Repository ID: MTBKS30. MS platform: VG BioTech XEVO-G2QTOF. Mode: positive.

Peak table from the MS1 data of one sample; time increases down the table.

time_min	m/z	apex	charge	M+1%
11.48	104.106	7.3e2	-	-
11.48	225.170	2.9e2	-	-
11.48	354.406	3.2e2	-	-
11.48	236.144	3.6e2	-	-
11.49	130.159	6.2e2	-	-
11.49	225.166	3.2e2	-	-
11.49	279.159	5.4e2	1	31
11.49	289.140	4.9e2	-	-
11.49	941.610	3.9e2	1	66
11.49	897.596	5.2e2	-	-
11.49	367.189	4.1e2	-	-
11.50	335.194	3.5e2	-	-
11.50	392.303	3.4e2	-	-
11.50	941.633	3.2e2	-	-
11.50	167.034	6.7e2	-	-
11.50	254.152	4.1e2	-	-
11.50	392.274	3.7e2	-	-
11.50	436.339	3.4e2	-	-
11.51	111.017	3.4e2	-	-
11.51	409.267	3.3e2	-	-
11.51	236.961	2.9e2	-	-
11.51	809.552	5.0e2	-	-
11.51	236.143	4.4e2	-	-
11.51	853.569	6.6e2	-	-
11.51	430.239	6.2e2	-	-
11.52	897.560	4.0e2	-	-
11.52	207.164	3.4e2	-	-
11.52	430.257	3.2e2	-	-
11.52	853.557	6.9e2	-	-
11.52	349.179	3.9e2	-	-
11.52	284.294	3.2e2	-	-
11.52	171.149	7.4e2	-	-
11.52	153.139	6.0e2	-	-
11.52	282.302	4.0e2	-	-
11.52	409.271	4.1e2	-	-
11.52	365.170	3.1e2	-	-
11.52	854.585	2.9e2	-	-
11.53	351.192	2.9e2	-	-
11.53	941.614	6.1e2	-	-
11.53	367.182	3.1e2	-	-
11.53	225.170	3.1e2	-	-
11.53	810.538	5.1e2	1	43
11.53	744.579	3.4e2	-	-
11.53	245.118	5.8e2	-	-
11.54	525.223	3.7e2	-	-
11.54	744.591	3.5e2	1	73
11.54	430.245	5.7e2	-	-
11.54	335.199	4.2e2	-	-
11.54	898.590	3.6e2	-	-
11.54	721.468	6.0e2	-	-
11.54	721.504	5.1e2	-	-
11.54	354.409	3.0e2	-	-
11.54	854.565	3.7e2	-	-
11.54	766.540	3.2e2	-	-
11.54	534.331	2.9e2	-	-
11.55	633.449	4.8e2	-	-
11.55	236.960	3.0e2	-	-
11.55	146.976	3.0e2	-	-
11.55	392.289	4.6e2	-	-
11.55	810.519	3.2e2	-	-
11.55	143.127	3.1e2	-	-
11.55	153.137	5.4e2	-	-
11.55	634.446	3.8e2	-	-
11.55	158.119	2.9e2	-	-
11.55	128.104	5.9e2	-	-
11.55	897.584	5.5e2	-	-
11.55	279.162	3.1e2	-	-
11.55	853.585	5.7e2	-	-
11.55	367.189	3.6e2	-	-
11.55	111.017	3.6e2	-	-
11.56	854.576	5.9e2	-	-
11.56	766.512	4.4e2	1	76
11.56	656.531	5.6e2	-	-
11.56	254.157	4.5e2	-	-
11.56	363.155	3.4e2	-	-
11.56	898.613	3.5e2	-	-
11.56	102.072	3.1e2	-	-
11.57	153.139	5.1e2	-	-
11.57	634.426	4.8e2	-	-
11.57	545.367	6.0e2	-	-
11.57	612.506	6.1e2	1	30
11.57	338.346	4.4e2	-	-
11.57	656.518	4.1e2	-	-
11.57	245.114	7.7e2	-	-
11.57	656.542	5.6e2	1	32
11.57	897.609	5.4e2	-	-
11.57	338.337	4.6e2	-	-
11.58	335.199	4.2e2	-	-
11.58	723.502	3.0e2	-	-
11.58	236.144	4.7e2	-	-
11.58	367.188	4.4e2	-	-
11.58	679.461	3.4e2	-	-
11.58	678.483	4.1e2	-	-
11.58	568.485	4.4e2	-	-
11.58	810.530	4.1e2	1	67
11.58	723.486	2.9e2	-	-
11.58	677.442	5.8e2	-	-
11.59	525.227	4.4e2	-	-
11.59	634.453	3.2e2	-	-
11.59	810.559	3.0e2	-	-
